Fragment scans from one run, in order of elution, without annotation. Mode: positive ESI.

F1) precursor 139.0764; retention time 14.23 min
mz,intensity
80.9483,16
81.0461,6
99.9888,5
115.9559,3
116.9707,8
130.9485,5
133.0812,4
139.0762,100

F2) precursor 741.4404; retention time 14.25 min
mz,intensity
120.0057,6
137.0647,5
149.0506,6
150.0432,6
179.0689,9
184.0670,5
187.1102,6
223.0626,4
228.9083,6
239.1311,4
246.0769,6
300.0697,5
302.1492,5
302.8498,6
305.1433,4
375.1577,5
383.2055,7
419.1989,6
429.0879,5
454.7773,4
690.0786,5
741.4391,100

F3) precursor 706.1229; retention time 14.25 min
mz,intensity
97.1005,12
140.0632,13
184.0791,26
190.8956,14
201.9632,13
211.0964,13
223.0959,13
223.9365,27
229.0428,15
238.1344,12
241.9435,18
251.1241,15
327.9188,13
342.0168,13
391.0559,13
447.9601,17
465.9625,14
520.2743,15
579.9783,100
580.9946,20
622.0311,48
702.5033,14

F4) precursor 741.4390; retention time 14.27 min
mz,intensity
111.0831,6
145.9867,5
167.0627,7
181.0879,6
184.0737,8
190.9075,9
195.0612,6
199.0127,5
243.0842,6
243.1143,5
267.1187,7
270.7898,6
276.8116,5
281.0482,6
299.0733,5
402.9930,6
407.1974,6
415.0470,5
429.0998,8
434.3021,8
507.2299,8
741.4401,100

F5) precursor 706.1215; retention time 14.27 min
mz,intensity
183.0895,8
190.9066,14
208.9185,10
209.0788,13
234.9670,8
241.9403,11
243.9401,10
245.0164,8
315.9503,12
399.1587,8
427.9479,8
447.9489,12
539.3239,8
579.9823,100
580.1070,10
580.9741,16
622.0273,37
640.7257,9
664.0743,26
665.0846,15
693.6145,12
706.1317,9

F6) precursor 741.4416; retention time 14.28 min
mz,intensity
91.0579,5
137.0961,4
141.0715,5
167.0524,6
173.0273,6
184.0703,19
187.9747,6
218.9985,5
225.0419,5
229.0766,5
231.0630,7
235.0990,8
281.0582,5
299.0774,4
371.0932,7
379.0522,5
382.6729,5
414.2154,4
429.0893,5
455.3142,5
739.6390,5
741.4438,100

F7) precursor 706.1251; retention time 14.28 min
mz,intensity
80.9505,18
83.0835,15
155.9828,13
176.0084,14
190.9012,21
191.0675,27
202.0720,15
223.9373,27
241.9436,16
315.9445,24
445.1278,13
447.9692,34
503.9335,16
540.9122,13
553.0516,16
579.9826,100
580.9966,21
622.0367,54
664.0812,40
703.5576,14
703.6920,16
706.1334,31

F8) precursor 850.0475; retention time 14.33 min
mz,intensity
175.9892,2
187.9463,3
245.9374,5
299.9255,3
675.9753,4
807.9051,3
808.0012,100
809.0065,16
810.0155,3
850.0500,17

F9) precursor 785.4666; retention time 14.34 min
mz,intensity
86.0979,6
134.0166,5
184.0740,100
185.0756,7
208.9267,7
212.9203,5
218.8516,5
227.0373,4
244.1724,5
269.1377,6
295.1213,5
465.2253,5
478.3264,5
489.7613,5
492.8196,7
532.9191,5
535.3922,5
537.3480,8
560.9948,4
597.9058,5
782.1875,5
785.4675,40

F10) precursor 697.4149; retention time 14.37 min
mz,intensity
107.9685,3
137.0548,5
190.9038,8
191.9004,3
196.8555,3
210.0846,3
211.0390,4
213.0059,3
225.0408,3
228.0215,3
335.1829,3
337.1979,3
359.1947,3
371.1663,3
371.8954,3
375.1605,4
447.2169,6
463.2195,4
488.9688,3
661.4420,3
695.2219,3
697.4148,100

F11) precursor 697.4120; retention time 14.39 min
mz,intensity
114.0629,2
139.0369,2
177.1245,2
179.0059,2
190.9044,12
191.1541,2
207.0369,2
211.0315,2
226.0403,3
231.0186,2
256.8227,3
350.8068,2
354.7587,3
415.1983,3
427.8918,2
461.3614,2
533.2728,2
567.5331,3
695.2400,3
695.3421,2
695.5487,5
697.4133,100

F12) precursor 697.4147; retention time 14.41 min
mz,intensity
80.9479,7
137.0115,3
151.1110,3
170.0285,3
190.9019,8
191.9065,4
195.0965,3
215.0924,3
225.0502,3
227.0254,3
267.0286,4
271.1200,6
311.3026,3
359.1657,4
413.2266,4
447.2182,3
463.2075,6
625.3060,4
694.4744,3
695.4440,3
695.5265,3
697.4156,100

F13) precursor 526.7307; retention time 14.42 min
mz,intensity
80.9485,21
83.0851,11
96.0545,11
123.0427,13
131.0348,11
164.0813,11
190.9031,100
208.0742,13
208.9150,19
215.0179,14
285.0622,12
293.1317,12
299.1000,15
301.1446,14
301.2880,12
337.1304,11
351.1757,11
356.2753,13
383.2101,14
469.8205,13
471.2389,14
501.0179,11

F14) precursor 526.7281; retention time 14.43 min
mz,intensity
80.9498,13
115.9647,8
146.1099,8
155.0161,9
190.8602,10
190.9024,100
198.9823,7
205.0143,7
230.8962,9
252.1321,9
265.1126,11
271.8922,8
309.1298,10
311.1474,7
317.0752,8
321.1077,12
344.1171,8
358.9712,8
442.9135,8
511.3274,8
523.6220,11
524.3267,9

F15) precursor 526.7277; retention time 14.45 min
mz,intensity
80.0063,6
80.9471,25
83.0238,6
134.0683,6
135.0043,8
155.0643,7
175.0302,6
181.0891,15
190.9017,100
212.0975,6
220.0289,9
239.0907,6
253.1413,7
267.1189,13
282.0665,6
318.7689,7
326.9418,7
356.1884,8
398.1983,8
413.2733,8
492.9108,7
524.2934,7

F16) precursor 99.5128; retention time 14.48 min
mz,intensity
80.9392,6
83.9965,6
88.0062,43
89.0014,14
97.0093,100
98.0072,17

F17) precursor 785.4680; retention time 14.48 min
mz,intensity
86.0641,3
111.0793,2
124.9992,5
132.9921,4
184.0455,6
184.0731,100
185.0820,6
190.9030,3
215.0639,3
244.8536,3
245.9268,3
303.8357,2
327.1365,4
345.1618,2
400.2441,2
448.1849,2
449.0915,3
500.8293,3
619.2686,4
657.3325,3
783.1814,3
785.4675,35

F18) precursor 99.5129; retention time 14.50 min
mz,intensity
78.9993,16
84.0463,7
84.9473,7
88.0038,33
89.0015,9
97.0087,100
98.0061,11

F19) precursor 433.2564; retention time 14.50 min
mz,intensity
80.9485,16
97.0644,9
123.0439,10
137.0574,9
148.0777,8
184.8876,10
190.9064,7
209.1125,7
210.9867,6
216.9727,6
231.0043,6
264.8473,8
265.1731,7
301.1096,7
304.0784,9
319.0397,8
347.2542,9
355.1530,8
367.1883,8
373.3183,8
431.3640,7
433.2549,100

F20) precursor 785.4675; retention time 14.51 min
mz,intensity
86.0977,4
104.9918,3
124.9987,12
184.0736,100
185.0749,8
211.1011,5
221.0874,3
254.1111,4
271.1155,6
291.1215,3
315.1819,4
340.2942,4
346.9963,3
366.6920,3
404.8948,3
454.9250,3
505.2353,3
559.5181,12
560.5241,4
561.5129,4
702.5864,3
785.4693,29

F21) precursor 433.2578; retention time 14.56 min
mz,intensity
82.9466,7
123.0391,5
137.0589,8
140.0691,12
142.0955,6
156.9875,7
183.1031,6
184.8853,5
197.0624,5
204.0523,6
216.9183,6
230.9436,5
237.9285,6
260.0885,7
358.7618,7
364.9943,7
390.2409,6
405.1978,5
431.1941,9
431.2536,8
431.3110,8
433.2563,100

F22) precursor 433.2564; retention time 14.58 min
mz,intensity
80.9476,75
82.9479,60
87.9757,40
176.0429,46
179.0682,46
196.8643,89
198.8643,100
206.8907,42
208.8941,90
225.1066,52
227.0134,48
242.0638,44
242.0839,59
258.8038,42
266.8502,60
300.8997,41
312.1907,59
394.0923,63
399.3196,52
431.1028,63
431.1375,44
431.2502,68

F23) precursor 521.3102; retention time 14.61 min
mz,intensity
123.0411,3
140.0725,5
141.0941,3
177.0087,4
206.8998,3
218.9185,6
244.0783,4
256.8890,4
277.0636,3
288.8313,3
348.0362,5
355.1753,5
401.7235,4
435.2431,3
435.3052,3
452.8875,4
461.0078,5
463.3477,4
518.3265,5
519.2645,5
519.3456,7
521.3104,100

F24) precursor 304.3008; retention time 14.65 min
mz,intensity
80.9476,3
88.0754,4
90.9776,2
91.0551,13
125.0705,2
133.1058,2
203.1348,1
212.2380,20
213.2392,7
230.0478,1
244.8440,2
259.2353,1
261.2358,2
285.2997,2
286.7799,2
298.9561,2
302.3042,5
304.3022,100

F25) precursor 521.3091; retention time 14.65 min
mz,intensity
132.9858,5
135.0028,4
138.9058,9
146.9114,4
156.9975,8
170.0531,6
182.8934,6
186.0434,5
193.2387,4
216.9235,8
217.9221,4
226.9574,13
249.9203,8
252.8857,5
270.9827,7
382.7692,5
387.7651,4
451.1414,6
465.4978,4
480.9852,5
518.6019,5
521.3117,100

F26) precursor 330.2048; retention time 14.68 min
mz,intensity
91.0556,14
124.0885,54
125.0901,8
148.0855,18
149.0692,5
165.1149,56
166.1008,11
207.1249,100
208.1264,9
211.8747,5
212.8798,5
230.1412,20
236.8911,7
240.2728,8
241.2684,4
245.1891,4
245.8869,5
270.1588,6
286.0527,5
286.8848,5
308.9063,19
330.2015,13

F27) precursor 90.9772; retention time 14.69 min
mz,intensity
79.0011,8
79.9959,9
86.8874,4
88.0053,100
89.0013,14

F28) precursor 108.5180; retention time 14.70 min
mz,intensity
75.9454,5
76.9345,4
78.9989,12
80.9401,4
84.0024,4
86.0071,8
87.0060,24
88.0047,75
89.0026,8
90.9987,5
93.0031,9
95.0177,4
96.0109,15
97.0097,100
97.8828,4
97.9492,4
98.0103,22
98.9994,5
100.0184,7
105.0146,4
106.0147,84
107.0143,11

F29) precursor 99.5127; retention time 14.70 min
mz,intensity
78.9998,12
79.9968,2
84.9955,2
88.0047,54
89.0030,11
97.0100,100
98.0074,19

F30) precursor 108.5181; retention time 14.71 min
mz,intensity
75.9453,5
78.0008,2
78.9993,9
79.9375,3
84.0012,5
84.9956,3
87.0048,10
88.0049,44
89.0031,11
95.0123,3
96.0102,13
97.0100,100
98.0120,39
100.0118,5
101.0173,3
105.0222,2
106.0150,58
107.0155,8

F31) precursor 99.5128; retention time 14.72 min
mz,intensity
78.9994,10
79.9967,2
83.9974,3
87.0047,2
88.0046,57
89.0027,17
97.0100,100
98.0074,23

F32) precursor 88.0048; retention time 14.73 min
mz,intensity
76.9330,10
78.0024,5
78.9988,27
80.0095,4
83.9980,4
84.9473,3
85.0053,3
86.0079,19
88.0044,100

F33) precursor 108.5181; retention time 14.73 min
mz,intensity
75.9462,4
78.9983,4
79.9378,3
80.9295,3
86.0075,5
87.0048,33
88.0052,32
89.0051,8
89.9984,2
90.9519,3
95.0151,2
96.0100,23
97.0100,52
98.0138,100
98.9611,2
99.0080,3
100.0126,7
101.0108,6
104.0070,2
105.0164,2
106.0159,41
107.0154,19

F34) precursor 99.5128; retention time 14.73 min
mz,intensity
78.9993,10
79.9976,3
83.9971,2
87.0051,3
88.0050,53
89.0025,14
96.0104,2
97.0100,100
98.0071,25

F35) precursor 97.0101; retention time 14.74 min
mz,intensity
76.9332,9
78.0005,10
82.0011,13
85.0078,12
87.0036,12
88.0044,46
89.0043,18
94.0130,10
94.0297,3
95.0149,12
97.0105,100

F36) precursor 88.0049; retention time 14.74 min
mz,intensity
76.9339,6
78.9991,13
79.9796,5
81.9488,5
85.0099,11
86.0065,25
88.0049,100

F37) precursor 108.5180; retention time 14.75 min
mz,intensity
77.9997,13
78.9980,6
82.9952,3
84.0026,5
86.0074,26
87.0049,64
88.0046,22
89.0063,3
89.9094,3
93.0051,3
95.0127,6
96.0104,46
96.9532,3
97.0106,51
98.0144,100
99.0145,4
99.9461,3
100.0127,3
104.0371,3
105.0155,13
105.0385,3
106.0160,22

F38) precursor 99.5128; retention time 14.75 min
mz,intensity
79.0002,14
83.9970,3
87.0043,11
88.0052,53
89.0026,13
96.0099,14
97.0101,100
98.0074,24

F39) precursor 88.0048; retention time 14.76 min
mz,intensity
77.1102,11
79.0003,32
81.9382,11
81.9992,17
83.0033,16
85.0227,30
86.0074,100
88.0046,27

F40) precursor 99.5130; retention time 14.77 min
mz,intensity
77.9994,8
78.9996,12
82.9975,2
83.9977,3
87.0046,47
88.0048,51
89.0021,9
90.9479,2
96.0102,46
97.0097,100
98.0073,26

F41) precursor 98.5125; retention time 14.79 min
mz,intensity
77.9995,16
78.9995,5
82.9970,4
86.0065,4
87.0049,97
88.0052,16
90.9480,3
95.0123,3
96.0098,100
97.0097,30

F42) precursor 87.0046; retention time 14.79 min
mz,intensity
77.0030,11
77.9960,8
85.0064,14
87.0050,100

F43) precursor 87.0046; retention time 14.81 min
mz,intensity
77.0024,17
78.0015,5
79.0200,7
81.9994,6
82.9927,8
84.0142,5
84.9599,5
85.0236,7
87.0046,100

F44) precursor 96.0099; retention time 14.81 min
mz,intensity
75.9376,5
85.0095,14
86.0075,42
87.0077,34
93.0208,15
93.9925,13
94.0110,4
96.0096,100

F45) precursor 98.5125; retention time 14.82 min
mz,intensity
77.9990,14
82.9977,3
86.0073,4
87.0046,100
88.0048,6
90.9480,2
95.0122,5
96.0098,98
97.0102,12

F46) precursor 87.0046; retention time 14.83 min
mz,intensity
76.9987,8
78.0006,6
85.0113,9
87.0053,100

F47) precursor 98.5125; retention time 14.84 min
mz,intensity
77.9994,15
82.9968,3
86.0070,4
87.0047,100
88.0056,5
90.9490,2
95.0119,2
96.0098,88
97.0105,8

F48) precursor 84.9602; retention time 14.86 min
mz,intensity
80.5098,6
84.9596,100

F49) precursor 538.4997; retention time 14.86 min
mz,intensity
144.9127,5
214.9195,12
229.9289,5
246.8664,5
246.9203,5
248.9147,8
282.8870,8
302.8221,5
436.2697,4
442.4827,9
453.9523,8
466.7495,5
468.7969,5
493.1122,10
498.4926,87
498.9895,14
505.4943,5
507.5014,100
508.0002,11
510.0069,13
516.5054,13
526.9942,8

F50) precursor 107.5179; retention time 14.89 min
mz,intensity
75.9271,8
77.0012,22
85.0218,10
86.0065,100
87.0034,64
88.9326,66
90.9475,7
93.0210,32
94.0214,11
94.8672,7
95.0141,23
95.1124,4
96.0101,22
96.0344,12
102.0248,13
105.0371,11

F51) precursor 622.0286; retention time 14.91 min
mz,intensity
211.9295,2
227.9282,3
229.9208,5
243.9390,2
245.9354,5
254.9319,2
267.9432,3
269.9379,3
285.9384,2
290.9269,2
294.9305,2
311.9483,2
329.9594,2
393.9694,4
413.9706,4
415.9695,2
455.9939,2
477.9938,3
539.7040,2
540.0055,11
558.0142,7
622.0304,100

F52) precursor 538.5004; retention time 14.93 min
mz,intensity
150.9649,6
188.9840,8
229.9213,9
250.9131,9
306.8707,7
321.9258,6
342.9176,6
365.7847,5
451.4817,7
453.9543,5
454.9222,6
480.4804,7
480.8190,6
489.4890,18
498.4908,54
498.9957,12
507.4982,100
508.0057,15
509.0149,6
516.5028,20
519.0138,10
527.0060,5

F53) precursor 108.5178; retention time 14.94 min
mz,intensity
77.0012,3
77.9992,22
82.9955,3
86.0075,21
87.0046,100
95.0115,17
96.0098,61
98.0144,5
105.0144,7

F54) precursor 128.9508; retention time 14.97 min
mz,intensity
77.9996,18
79.0008,16
83.0494,16
84.0154,30
84.0476,18
86.0054,19
87.0033,17
88.0088,18
88.9548,17
89.9404,37
90.9031,46
90.9267,17
93.0180,25
99.0345,39
105.0377,22
108.0397,40
113.9652,63
119.0273,17
119.9562,24
125.9633,24
127.0375,18
128.9526,100

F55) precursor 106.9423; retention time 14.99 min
mz,intensity
77.9991,34
81.9384,100
81.9997,10
82.9697,6
84.0163,12
86.0068,50
87.0044,53
88.0247,17
88.9314,56
88.9545,14
89.9398,35
90.9109,21
90.9466,70
95.0115,31
96.0101,70
97.0107,29
97.0294,15
98.9452,13
99.9483,87
99.9952,7
106.9442,40

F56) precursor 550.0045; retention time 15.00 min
mz,intensity
95.0103,6
113.9647,5
115.9605,17
133.9708,12
166.9402,4
454.9354,4
508.9808,11
517.9882,9
518.5105,7
519.0050,6
526.0025,9
526.4993,8
526.9913,100
527.4895,12
527.9868,9
529.4903,8
536.9911,9
537.5052,5
538.4990,66
538.9987,13
539.5023,10
540.4959,8

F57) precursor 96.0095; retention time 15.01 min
mz,intensity
77.0007,5
77.9996,19
81.9383,10
82.9979,5
86.0061,17
87.0048,100
89.9402,3
90.9495,7
96.0104,43

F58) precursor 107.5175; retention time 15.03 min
mz,intensity
77.0019,2
78.0000,17
81.9382,8
86.0060,7
87.0043,100
88.9314,4
89.9402,4
90.9028,3
90.9488,5
95.0138,4
96.0101,58
99.9492,6
100.9472,2
105.0158,6

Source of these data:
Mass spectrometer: maXis 4G
Study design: Blood plasma from a twin cohort with healthy individuals and patients with liver cirrhosis (NAFLD), plus mouse samples from germ-free and specific-pathogen-free animals, profiled by untargeted LC-MS metabolomics. The design supports comparing cirrhosis with healthy plasma.
This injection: run type: blank
Data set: Nobel twin study blood plasma
Tags: blood, serum, twins, NAFLD, Cirrhosis
Repository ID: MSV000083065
